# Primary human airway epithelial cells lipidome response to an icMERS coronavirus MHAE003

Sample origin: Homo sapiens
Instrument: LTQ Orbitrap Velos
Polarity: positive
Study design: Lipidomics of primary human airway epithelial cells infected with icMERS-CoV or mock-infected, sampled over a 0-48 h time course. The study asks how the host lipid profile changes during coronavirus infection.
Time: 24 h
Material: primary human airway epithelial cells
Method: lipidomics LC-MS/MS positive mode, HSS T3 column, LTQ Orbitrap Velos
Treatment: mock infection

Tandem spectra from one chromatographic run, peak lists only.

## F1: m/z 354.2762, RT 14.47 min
# s above 50% of base peak
103.0753
# w below 15%
119.0699, 163.1325, 296.1852, 336.2887

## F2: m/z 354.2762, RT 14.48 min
# s above 50% of base peak
103.0776, 175.1632, 336.3849, 337.2838
# m 15-50%
296.2984
# w below 15%
233.2009, 266.3085, 267.2741, 277.3136, 294.3228, 295.2879, 298.3282

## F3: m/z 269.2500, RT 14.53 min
# s above 50% of base peak
127.1331, 137.1222, 212.2549
# m 15-50%
149.1947, 151.1867, 157.1856, 211.2045
# w below 15%
128.0274, 139.1451, 147.1590, 185.1996, 195.2191, 234.1981, 239.2437

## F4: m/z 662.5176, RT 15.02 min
# s above 50% of base peak
550.3941, 662.5197
# m 15-50%
395.2628, 396.2703, 463.3261, 507.3881, 508.3949
# w below 15%
156.1381, 241.1404, 421.2784, 464.3288, 549.3840, 575.4508, 576.4548

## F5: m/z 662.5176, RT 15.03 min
# s above 50% of base peak
550.6157
# m 15-50%
549.6516
# w below 15%
463.5591, 551.3538, 575.6959, 576.7036

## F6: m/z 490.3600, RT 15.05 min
# s above 50% of base peak
104.1070, 431.2167
# w below 15%
133.0858, 146.9818, 361.2122, 473.3371

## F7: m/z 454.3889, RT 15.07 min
# s above 50% of base peak
436.5323
# m 15-50%
384.2954, 401.4612
# w below 15%
409.4960, 435.6706, 437.4786

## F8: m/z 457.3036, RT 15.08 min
# s above 50% of base peak
399.4128
# m 15-50%
439.4859
# w below 15%
397.4452, 401.4672, 412.4321, 438.4724, 440.4247

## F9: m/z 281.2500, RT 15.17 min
# s above 50% of base peak
109.1273, 149.1951, 165.2023, 225.2776
# m 15-50%
125.0869, 137.1701, 145.1333, 151.1531, 167.1817, 179.0920, 180.1743, 197.2211, 246.2158

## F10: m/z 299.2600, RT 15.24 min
# s above 50% of base peak
199.1655
# m 15-50%
243.2695, 281.3411
# w below 15%
215.2066, 231.2363, 239.2919, 253.3130

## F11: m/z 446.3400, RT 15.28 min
# s above 50% of base peak
316.1832, 317.1856
# m 15-50%
121.0643, 133.0859, 134.0893, 165.0905, 166.0940, 315.1774, 429.3103
# w below 15%
112.8528, 122.0680, 135.0897, 135.1529, 140.1435, 164.0773, 177.1113, 209.1178, 210.1212, 211.1216, 230.0084, 235.1927, 277.2167, 278.2525, 279.2229, 314.0766, 428.2750

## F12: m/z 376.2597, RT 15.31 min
# s above 50% of base peak
358.4019
# m 15-50%
293.1993
# w below 15%
302.2980, 320.3515, 331.3095, 340.2502, 359.4059

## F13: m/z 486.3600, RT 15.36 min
# s above 50% of base peak
399.3390
# m 15-50%
374.4515, 423.4460, 468.5018, 469.4332
# w below 15%
333.4122, 400.2682, 426.4905, 427.5155, 428.5125, 430.4641, 440.5402, 451.4810, 467.6608

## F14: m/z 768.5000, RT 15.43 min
# s above 50% of base peak
103.0389
# m 15-50%
104.0423
# w below 15%
105.0431, 121.0646, 147.0650, 147.0804, 165.0910, 233.1897, 234.1931, 277.2160, 278.2192

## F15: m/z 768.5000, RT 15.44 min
# s above 50% of base peak
750.6874, 751.7096
# m 15-50%
235.2343, 236.2479, 279.3173, 321.3569, 322.3999, 638.5657
# w below 15%
175.1845, 191.1158, 192.1302, 233.2623, 237.1822, 280.2667, 299.3210, 303.3756, 323.3135, 324.2817, 367.4338, 368.4165, 455.3463, 456.4455, 637.6279, 639.5479

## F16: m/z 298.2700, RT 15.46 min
# s above 50% of base peak
282.0217
# m 15-50%
271.0838
# w below 15%
139.1342, 140.1472, 154.1886, 170.0983, 171.1151, 193.1615, 200.1527, 206.2581, 225.2825, 240.2271, 242.2423, 282.9056

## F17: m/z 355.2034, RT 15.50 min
# s above 50% of base peak
287.2224
# m 15-50%
231.2379, 299.2398
# w below 15%
287.9638, 337.4011

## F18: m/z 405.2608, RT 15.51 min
# s above 50% of base peak
386.3296, 387.3809
# m 15-50%
302.2240, 303.2310, 349.2430
# w below 15%
169.1060, 347.4223, 359.3625, 368.4215, 388.3964

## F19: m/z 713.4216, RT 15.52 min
# s above 50% of base peak
216.2320, 499.4981, 581.5931
# m 15-50%
298.3239
# w below 15%
217.1203, 416.3591, 538.5921, 695.7424

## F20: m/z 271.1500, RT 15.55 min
# s above 50% of base peak
121.0649
# m 15-50%
133.0860, 165.0911
# w below 15%
93.0701, 147.0804, 209.1174, 271.1506

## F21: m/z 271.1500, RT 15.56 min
# s above 50% of base peak
165.1431
# m 15-50%
89.0957, 133.1044, 177.1435, 183.1443, 209.1689
# w below 15%
121.0469, 165.8179, 227.2006, 253.2837

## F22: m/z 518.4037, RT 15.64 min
# s above 50% of base peak
363.3864
# m 15-50%
364.4176, 389.4319, 390.4678, 500.4897
# w below 15%
444.4403, 446.4761, 462.4120, 501.4353, 503.4726

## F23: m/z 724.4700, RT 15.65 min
# s above 50% of base peak
103.0390
# w below 15%
104.0423, 121.0648, 133.0859, 147.0652, 147.0804, 165.0910, 233.1899, 234.1932, 277.2163, 278.2194

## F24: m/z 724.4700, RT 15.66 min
# s above 50% of base peak
706.6399
# m 15-50%
235.2046, 236.1971, 277.2934, 278.3025, 279.2446, 322.3311, 594.4886, 707.6187
# w below 15%
175.1362, 191.1131, 233.2593, 234.2837, 255.2212, 280.2877, 299.3024, 321.3505, 323.2941, 324.2602, 367.3273, 411.3818, 412.3362, 593.4937, 595.4788, 705.6700

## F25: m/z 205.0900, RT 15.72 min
# s above 50% of base peak
135.0585, 149.1273
# m 15-50%
121.0580, 163.1800
# w below 15%
161.1692, 163.9640, 177.2309, 188.0158

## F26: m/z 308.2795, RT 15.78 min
# s above 50% of base peak
290.2736, 291.2791
# w below 15%
95.0663, 125.0950, 139.1336, 149.1429, 162.2020, 167.1871, 181.1750, 194.2358, 196.2131, 207.2573, 209.2168, 210.1412, 224.2586, 234.2185, 238.2519, 252.2905, 262.9662, 271.8032, 294.1463

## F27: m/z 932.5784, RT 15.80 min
# s above 50% of base peak
227.2623
# m 15-50%
915.7841
# w below 15%
227.8759, 359.3819, 914.7148

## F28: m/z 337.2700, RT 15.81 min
# s above 50% of base peak
319.3531
# m 15-50%
281.2208, 301.3576
# w below 15%
123.0813, 179.1745, 191.2437, 209.2457, 291.3225, 292.3307, 320.1964

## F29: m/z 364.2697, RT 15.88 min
# s above 50% of base peak
319.2547
# m 15-50%
346.3900
# w below 15%
263.2607, 345.3653, 347.3112

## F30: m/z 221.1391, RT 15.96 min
# s above 50% of base peak
203.2497
# m 15-50%
123.1023, 137.0896, 179.1338
# w below 15%
99.1055, 125.1264, 138.1088, 147.1513, 161.1847, 163.2001, 164.1880, 175.1519, 177.2291, 178.2049

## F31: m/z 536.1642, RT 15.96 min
# s above 50% of base peak
281.0509, 299.0616
# m 15-50%
149.0447, 167.0554, 344.9762, 415.0362
# w below 15%
140.1434, 221.0844, 223.0634, 239.0950, 341.0178, 359.0284, 423.2936, 424.3011

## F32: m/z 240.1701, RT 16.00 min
# s above 50% of base peak
222.3060
# m 15-50%
125.1799, 181.3030, 182.4133, 221.3235, 223.3332
# w below 15%
111.1895, 124.2458, 138.2316, 165.4562, 167.2861, 183.3515, 194.3154, 196.2539, 198.3276

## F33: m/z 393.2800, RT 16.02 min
# s above 50% of base peak
375.4460, 376.4083
# m 15-50%
374.4572
# w below 15%
337.1903, 351.3092, 377.1558

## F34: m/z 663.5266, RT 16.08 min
# s above 50% of base peak
551.5612, 607.5093
# m 15-50%
524.5483, 550.5810, 631.6649
# w below 15%
502.5829, 542.6542, 558.6311, 588.6829, 600.7858, 616.6778, 645.5800, 655.1962

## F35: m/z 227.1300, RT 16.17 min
# s above 50% of base peak
165.2019
# m 15-50%
133.1511
# w below 15%
89.0905, 121.1275, 139.1841, 183.1609

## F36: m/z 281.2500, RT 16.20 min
# s above 50% of base peak
263.2999
# m 15-50%
223.2727, 225.1653, 245.3068
# w below 15%
109.1272, 123.1411, 151.1418, 165.1405, 179.1779, 205.0753, 207.2443, 211.2146, 235.2231

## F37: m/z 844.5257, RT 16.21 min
# s above 50% of base peak
227.2439
# m 15-50%
659.7677, 827.6824
# w below 15%
227.9047, 487.4344, 531.5387

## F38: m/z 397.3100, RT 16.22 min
# s above 50% of base peak
275.3429, 337.4064, 341.3543, 365.3291
# m 15-50%
135.1619, 149.1642, 207.2620, 225.1913, 253.2605, 271.3116, 339.3996, 351.4201, 352.3393, 367.7597, 378.7585
# w below 15%
111.1330, 123.1534, 138.1782, 187.0470, 193.2094, 208.9839, 257.2752, 274.1166, 293.3468, 325.4010, 329.3297, 338.3499, 366.3015, 382.4320

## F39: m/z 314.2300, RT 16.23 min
# s above 50% of base peak
297.3138
# w below 15%
149.1621

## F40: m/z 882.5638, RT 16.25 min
# s above 50% of base peak
385.4168, 467.5199, 581.5697, 668.6448, 750.7695
# m 15-50%
298.2962, 499.4501, 585.6060, 699.6251, 731.7283, 865.8469
# w below 15%
216.2047, 416.4024, 864.9153
